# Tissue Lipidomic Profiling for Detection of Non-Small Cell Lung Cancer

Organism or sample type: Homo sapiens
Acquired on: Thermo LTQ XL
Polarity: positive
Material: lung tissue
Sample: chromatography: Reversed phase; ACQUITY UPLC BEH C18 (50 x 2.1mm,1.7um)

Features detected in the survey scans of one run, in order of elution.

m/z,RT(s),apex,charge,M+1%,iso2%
757.6109,546,4.1e6,-,-,-
369.3460,547,3.8e6,-,-,-
603.5258,549,4.8e6,-,-,-
830.6705,551,5.3e6,-,-,-
817.5658,554,4.9e6,-,-,-
727.5352,554,3.5e6,-,-,-
775.6220,555,5.1e6,-,-,-
814.5462,556,3.9e6,-,-,-
864.6350,556,3.2e6,-,-,-
795.5619,559,5.1e6,-,-,-
827.6509,559,4.2e6,-,-,-
783.5613,561,4.3e6,-,-,-
369.3463,562,4.3e6,-,-,-
282.2749,562,3.8e6,-,-,-
680.4704,563,3.6e6,-,-,-
103.1107,563,3.4e6,-,-,-
664.4481,564,4.7e6,-,-,-
746.5514,564,3.0e6,-,-,-
799.6236,567,5.0e6,-,-,-
820.6084,571,3.5e6,-,-,-
339.2849,571,2.9e6,-,-,-
809.6413,572,3.0e6,-,-,-
480.3022,572,3.0e6,-,-,-
611.5334,573,5.3e6,-,-,-
384.3419,573,2.7e6,-,-,-
561.5167,578,3.8e6,-,-,-
847.6786,578,3.8e6,-,-,-
734.5923,580,3.5e6,-,-,-
776.5469,582,3.3e6,-,-,-
637.5503,584,3.4e6,-,-,-
733.5472,585,5.3e6,-,-,-
732.5778,585,4.9e6,-,-,-
606.5453,585,4.7e6,-,-,-
823.6296,588,4.0e6,-,-,-
816.5624,588,3.7e6,-,-,-
549.5362,589,4.9e6,-,-,-
705.5495,594,4.8e6,-,-,-
749.5764,595,3.0e6,-,-,-
767.5662,600,3.6e6,-,-,-
722.5853,600,2.5e6,-,-,-
